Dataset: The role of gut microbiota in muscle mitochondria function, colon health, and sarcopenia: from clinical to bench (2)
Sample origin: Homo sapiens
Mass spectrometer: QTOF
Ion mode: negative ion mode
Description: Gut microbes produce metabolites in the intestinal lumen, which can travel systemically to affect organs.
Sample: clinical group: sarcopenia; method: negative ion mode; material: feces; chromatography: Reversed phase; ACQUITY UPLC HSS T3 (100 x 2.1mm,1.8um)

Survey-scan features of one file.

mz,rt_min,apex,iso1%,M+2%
446.165,3.87,6.0e2,-,-
430.024,3.87,4.3e2,-,-
415.158,3.87,3.9e2,-,-
254.067,3.88,1.3e3,-,-
369.922,3.88,1.0e3,-,-
231.123,3.88,8.3e2,-,-
383.170,3.88,8.2e2,-,-
349.129,3.88,5.3e2,-,-
333.946,3.88,4.7e2,-,-
231.064,3.88,4.7e2,-,-
424.218,3.88,3.9e2,-,-
244.119,3.88,1.0e3,-,-
332.114,3.88,6.8e2,-,-
233.092,3.90,1.0e3,-,-
97.961,3.90,3.2e2,-,-
421.148,3.90,2.7e2,-,-
257.139,3.90,2.6e2,-,-
217.108,3.91,1.2e3,-,-
305.150,3.91,8.1e2,-,-
245.139,3.91,4.6e2,-,-
167.035,3.91,4.5e2,-,-
402.071,3.92,5.4e2,-,-
321.146,3.92,3.8e2,-,-
261.161,3.92,3.7e2,-,-
101.061,3.92,3.6e2,-,-
275.149,3.93,4.3e2,-,-
121.066,3.93,1.1e3,-,-
465.150,3.93,8.7e2,-,-
438.132,3.93,6.0e2,-,-
489.154,3.93,3.7e2,-,-
325.897,3.94,6.1e2,-,-
166.866,3.94,4.9e2,-,-
327.893,3.94,4.7e2,-,-
209.949,3.95,1.1e3,-,-
287.150,3.95,6.5e2,-,-
107.051,3.95,3.7e2,-,-
189.858,3.96,3.5e2,-,-
145.863,3.96,2.9e2,-,-
187.007,3.97,1.3e3,-,-
203.886,3.97,4.0e2,-,-
185.038,3.97,3.3e2,-,-
220.846,3.98,5.6e2,-,-
287.092,3.98,7.0e2,-,-
197.764,3.98,4.0e2,-,-
289.075,3.98,3.9e2,-,-
259.118,3.98,3.2e2,-,-
955.968,3.98,3.2e2,-,-
386.156,3.99,1.3e3,-,-
500.217,3.99,1.0e3,33,-
279.171,3.99,5.2e2,-,-
261.160,4.00,1.2e3,-,-
136.077,4.00,1.2e3,-,-
361.133,4.00,7.1e2,-,-
214.030,4.00,6.5e2,-,-
298.946,4.00,6.3e2,-,-
421.127,4.00,5.7e2,-,-
480.239,4.00,5.6e2,-,-
317.033,4.00,4.5e2,-,-
376.923,4.00,4.3e2,-,-
314.060,4.00,4.2e2,-,-
248.093,4.00,4.2e2,-,-
300.943,4.00,3.8e2,-,-
373.153,4.00,2.9e2,-,-
305.150,4.01,1.0e3,-,-
241.049,4.01,7.8e2,-,-
238.074,4.01,6.9e2,-,-
320.906,4.01,6.5e2,-,-
111.076,4.01,5.5e2,-,-
276.020,4.01,3.8e2,-,-
275.177,4.01,3.6e2,-,-
184.883,4.02,3.0e2,-,-
392.098,4.02,1.2e3,-,-
215.129,4.02,5.6e2,-,-
365.079,4.02,4.7e2,-,-
217.851,4.02,4.1e2,-,-
307.165,4.02,3.9e2,-,-
258.818,4.02,3.3e2,-,-
245.895,4.02,2.8e2,-,-
329.102,4.03,1.3e3,24,-
308.149,4.03,9.8e2,-,-
306.134,4.03,5.2e2,-,-
187.098,4.03,4.4e2,-,-
241.108,4.03,4.2e2,-,-
219.796,4.03,3.5e2,-,-
93.035,4.05,4.7e2,-,-
256.822,4.05,3.4e2,-,-
137.025,4.05,3.0e2,-,-
263.059,4.06,4.4e2,-,-
393.106,4.06,2.9e2,-,-
265.046,4.07,9.7e2,-,-
127.871,4.07,9.6e2,-,-
405.108,4.07,6.7e2,-,-
328.042,4.07,6.3e2,-,-
439.114,4.07,5.2e2,-,-
377.114,4.07,3.9e2,-,-
380.902,4.07,3.9e2,-,-
407.181,4.07,3.8e2,-,-
425.132,4.07,3.7e2,-,-
289.164,4.07,3.3e2,-,-
365.029,4.07,3.2e2,-,-
349.118,4.07,1.3e3,-,-
421.103,4.07,1.0e3,29,-
142.066,4.07,8.7e2,-,-
190.051,4.07,8.5e2,-,-
132.046,4.07,8.4e2,-,-
289.043,4.07,8.1e2,-,-
218.045,4.07,7.9e2,-,-
363.098,4.07,7.4e2,-,-
324.015,4.07,6.0e2,-,-
347.102,4.07,4.3e2,-,-
468.103,4.07,3.6e2,-,-
236.056,4.08,1.2e3,-,-
186.056,4.08,1.2e3,-,-
409.139,4.08,1.1e3,-,-
407.123,4.08,9.5e2,37,-
437.098,4.08,6.6e2,-,-
191.046,4.08,6.3e2,-,-
365.113,4.08,4.9e2,-,-
382.899,4.08,3.9e2,-,-
331.082,4.08,3.7e2,-,-
203.046,4.08,3.5e2,-,-
286.070,4.08,3.5e2,-,-
256.037,4.08,3.3e2,-,-
364.907,4.08,3.2e2,-,-
160.040,4.08,3.1e2,-,-
361.083,4.08,3.0e2,-,-
262.024,4.09,5.5e2,-,-
131.038,4.09,3.8e2,-,-
983.990,4.09,3.0e2,-,-
366.904,4.09,3.0e2,-,-
193.050,4.10,1.4e3,-,-
333.097,4.10,3.8e2,-,-
447.092,4.10,3.5e2,-,-
241.145,4.11,5.3e2,-,-
245.139,4.11,4.4e2,-,-
141.092,4.12,3.9e2,-,-
981.015,4.12,3.1e2,-,-
259.052,4.12,5.9e2,-,-
183.064,4.12,4.3e2,-,-
364.103,4.12,3.8e2,-,-
203.886,4.13,2.9e2,-,-
268.953,4.13,2.7e2,-,-
275.177,4.13,2.6e2,-,-
303.135,4.14,7.9e2,-,-
185.082,4.14,4.9e2,-,-
371.137,4.14,4.7e2,-,-
258.819,4.14,3.5e2,-,-
259.145,4.15,8.8e2,-,-
229.108,4.15,7.6e2,-,-
243.898,4.15,4.7e2,-,-
168.887,4.15,4.7e2,-,-
399.157,4.15,3.8e2,-,-
189.858,4.15,3.2e2,-,-
166.865,4.16,4.2e2,-,-
275.144,4.16,4.1e2,-,-
271.155,4.16,3.8e2,-,-
289.165,4.17,1.1e3,-,-
339.155,4.17,4.3e2,-,-
402.154,4.17,4.2e2,-,-
609.327,4.17,6.6e2,-,-
430.207,4.17,5.8e2,-,-
220.846,4.17,4.1e2,-,-
197.903,4.17,3.9e2,-,-
217.851,4.17,3.8e2,-,-
403.189,4.17,3.7e2,-,-
243.895,4.18,4.0e2,-,-
403.103,4.19,7.3e2,-,-
195.933,4.19,5.0e2,-,-
198.907,4.19,3.6e2,-,-
1036.992,4.19,3.0e2,-,-
299.129,4.20,8.0e2,-,-
358.129,4.20,5.7e2,-,-
213.113,4.20,4.5e2,-,-
245.139,4.20,4.4e2,-,-
165.913,4.20,4.3e2,-,-
257.140,4.20,4.0e2,-,-
268.953,4.20,3.1e2,-,-
119.948,4.20,3.0e2,-,-
281.248,4.20,2.6e2,-,-
287.149,4.21,4.4e2,-,-
170.884,4.21,4.3e2,-,-
103.920,4.22,4.3e2,-,-
463.982,4.22,3.3e2,-,-
337.121,4.22,1.2e3,-,-
364.139,4.22,1.1e3,-,-
361.165,4.22,6.8e2,-,-
359.207,4.22,4.8e2,-,-
201.025,4.22,2.8e2,-,-
145.862,4.22,2.6e2,-,-
209.949,4.23,1.3e3,-,-
113.989,4.23,3.4e2,-,-
227.128,4.23,2.4e2,-,-
325.038,4.24,4.8e2,-,-
199.097,4.25,3.2e2,-,-
241.144,4.26,1.0e3,-,-
428.134,4.26,6.8e2,-,-
446.143,4.26,3.5e2,-,-
359.074,4.27,1.0e3,-,-
333.969,4.27,8.3e2,-,-
373.940,4.27,6.5e2,-,-
121.029,4.27,6.4e2,-,-
183.063,4.27,6.1e2,-,-
241.108,4.27,4.7e2,-,-
262.024,4.27,4.2e2,-,-
273.134,4.27,3.7e2,-,-
367.949,4.27,3.5e2,-,-
491.170,4.27,1.2e3,-,-
267.064,4.27,9.3e2,-,-
271.191,4.27,8.7e2,-,-
259.050,4.27,8.2e2,-,-
122.037,4.27,7.7e2,-,-
81.035,4.27,7.2e2,-,-
561.211,4.27,7.1e2,-,-
403.906,4.27,6.4e2,-,-
305.103,4.27,5.5e2,-,-
343.049,4.27,5.3e2,-,-
381.192,4.27,4.7e2,-,-
279.042,4.27,4.6e2,-,-
213.055,4.27,4.3e2,-,-
475.963,4.27,3.6e2,-,-
983.989,4.27,2.9e2,-,-
396.965,4.27,2.4e2,-,-
241.122,4.28,8.8e2,-,-
351.100,4.28,6.4e2,-,-
413.091,4.28,5.4e2,-,-
158.847,4.28,4.7e2,-,-
337.104,4.28,3.7e2,-,-
99.927,4.28,3.1e2,-,-
289.905,4.29,8.7e2,-,-
149.010,4.29,7.2e2,-,-
247.134,4.29,6.7e2,-,-
290.066,4.29,6.4e2,-,-
291.902,4.29,5.0e2,-,-
633.290,4.29,4.0e2,-,-
445.114,4.29,3.4e2,-,-
1036.994,4.29,2.9e2,-,-
385.168,4.30,6.2e2,-,-
465.142,4.30,4.5e2,-,-
363.942,4.30,2.7e2,-,-
271.154,4.31,2.8e2,-,-
733.274,4.32,4.9e2,-,-
243.124,4.32,1.2e3,-,-
657.287,4.32,3.7e2,-,-
120.076,4.33,6.3e2,-,-
164.066,4.34,9.4e2,-,-
187.860,4.34,4.3e2,-,-
177.845,4.34,3.8e2,-,-
168.887,4.34,3.5e2,-,-
392.098,4.34,2.9e2,-,-
347.113,4.35,1.3e3,-,-
241.107,4.35,4.8e2,-,-
99.926,4.35,3.1e2,-,-
319.129,4.36,6.9e2,-,-
275.140,4.36,5.7e2,-,-
323.113,4.36,4.2e2,-,-
201.889,4.36,4.2e2,-,-
222.831,4.37,6.2e2,-,-
125.874,4.37,5.8e2,-,-
220.846,4.37,4.9e2,-,-
122.894,4.37,3.9e2,-,-
165.913,4.37,2.8e2,-,-
210.113,4.37,6.8e2,-,-
127.871,4.37,3.5e2,-,-
166.865,4.37,3.1e2,-,-
514.891,4.38,2.9e2,-,-
335.161,4.39,1.1e3,-,-
265.108,4.39,8.4e2,-,-
259.145,4.39,6.1e2,-,-
255.123,4.39,5.6e2,-,-
361.221,4.39,3.3e2,-,-
393.893,4.40,4.0e2,-,-
441.828,4.41,1.1e3,-,-
439.831,4.41,9.7e2,-,-
248.979,4.41,9.0e2,-,-
345.154,4.41,4.2e2,-,-
443.825,4.41,3.3e2,-,-
273.170,4.42,1.1e3,-,-
311.961,4.42,1.1e3,-,-
347.939,4.42,8.6e2,-,-
313.958,4.42,7.8e2,-,-
323.975,4.42,5.7e2,-,-
267.120,4.42,4.0e2,-,-
341.985,4.42,3.7e2,-,-
466.290,4.42,3.4e2,-,-
232.059,4.42,2.8e2,-,-
349.936,4.42,7.6e2,-,-
209.079,4.42,7.3e2,-,-
195.067,4.42,4.3e2,-,-
173.082,4.43,1.1e3,-,-
278.107,4.43,5.4e2,-,-
231.052,4.43,4.0e2,-,-
233.139,4.43,3.2e2,-,-
313.071,4.44,7.7e2,-,-
246.081,4.44,3.9e2,-,-
199.098,4.44,3.7e2,-,-
136.077,4.45,1.3e3,-,-
392.098,4.45,1.2e3,-,-
400.171,4.45,8.2e2,35,-
375.150,4.45,6.4e2,-,-
667.283,4.45,4.0e2,-,-
446.144,4.45,3.6e2,-,-
283.025,4.45,3.5e2,-,-
395.135,4.45,3.5e2,-,-
414.187,4.46,7.7e2,-,-
417.118,4.46,7.1e2,-,-
269.082,4.46,5.9e2,-,-
427.070,4.46,5.1e2,-,-
285.040,4.46,5.0e2,-,-
213.056,4.46,3.8e2,-,-
365.079,4.46,3.5e2,-,-
411.920,4.46,3.4e2,-,-
286.036,4.46,3.2e2,-,-
983.989,4.46,2.9e2,-,-
357.190,4.46,2.8e2,-,-
387.168,4.47,9.0e2,-,-
239.129,4.47,6.2e2,-,-
563.154,4.47,4.3e2,-,-
413.920,4.47,2.9e2,-,-
351.191,4.47,1.3e3,27,-
262.070,4.47,8.6e2,-,-
257.166,4.47,5.1e2,-,-
285.964,4.47,4.2e2,-,-
389.165,4.47,3.2e2,-,-
220.115,4.48,9.5e2,-,-
334.056,4.48,6.9e2,-,-
381.191,4.48,5.7e2,-,-
444.130,4.48,5.6e2,-,-
353.170,4.48,3.8e2,-,-
380.134,4.49,5.9e2,-,-
317.142,4.49,5.7e2,-,-
193.815,4.50,4.9e2,-,-
144.045,4.51,8.8e2,-,-
241.144,4.51,5.7e2,-,-
212.129,4.51,5.2e2,-,-
166.866,4.51,4.0e2,-,-
122.894,4.51,3.5e2,-,-
222.952,4.52,7.3e2,-,-
376.103,4.52,3.8e2,-,-
331.118,4.52,1.0e3,-,-
153.092,4.52,6.2e2,-,-
394.113,4.52,3.4e2,-,-
173.013,4.52,3.0e2,-,-
373.153,4.53,1.3e3,-,-
136.077,4.53,8.5e2,-,-
400.171,4.53,6.2e2,-,-
375.149,4.53,5.8e2,-,-
313.147,4.53,4.5e2,-,-
179.841,4.53,4.1e2,-,-
243.898,4.54,5.6e2,-,-
147.048,4.54,4.1e2,-,-
165.912,4.54,3.4e2,-,-
1036.993,4.54,2.9e2,-,-
361.222,4.54,2.8e2,-,-
379.187,4.55,3.7e2,-,-
170.885,4.56,3.7e2,-,-
201.025,4.56,3.6e2,-,-
184.880,4.56,3.3e2,-,-
225.927,4.56,9.8e2,-,-
217.850,4.56,4.1e2,-,-
198.907,4.56,4.0e2,-,-
187.861,4.56,3.9e2,-,-
293.102,4.57,1.2e3,-,-
289.164,4.57,3.1e2,-,-
146.966,4.58,1.2e3,-,-
258.819,4.58,3.9e2,-,-
412.172,4.58,3.4e2,-,-
203.832,4.59,6.1e2,-,-
417.118,4.59,5.4e2,-,-
195.768,4.59,4.2e2,-,-
319.930,4.59,3.7e2,-,-
385.174,4.59,3.1e2,-,-
357.158,4.60,1.1e3,-,-
201.834,4.60,8.2e2,-,-
289.111,4.60,6.1e2,-,-
229.144,4.60,5.9e2,-,-
359.156,4.60,4.2e2,-,-
195.000,4.60,3.1e2,-,-
307.167,4.60,3.1e2,-,-
297.883,4.61,1.3e3,-,-
457.233,4.61,8.3e2,-,-
372.039,4.61,7.2e2,-,-
277.920,4.61,7.1e2,-,-
384.176,4.61,6.8e2,-,-
298.982,4.61,4.7e2,-,-
445.192,4.61,4.3e2,-,-
293.034,4.61,9.6e2,-,-
193.004,4.61,8.2e2,-,-
369.065,4.61,7.7e2,-,-
380.145,4.61,7.5e2,-,-
254.994,4.61,7.5e2,-,-
439.139,4.61,6.5e2,-,-
279.917,4.61,4.5e2,-,-
353.126,4.61,4.4e2,-,-
257.139,4.61,4.4e2,-,-
268.990,4.61,4.4e2,-,-
445.095,4.61,4.0e2,-,-
127.871,4.61,3.9e2,-,-
517.148,4.61,3.8e2,-,-
158.847,4.61,3.5e2,-,-
296.008,4.62,9.5e2,-,-
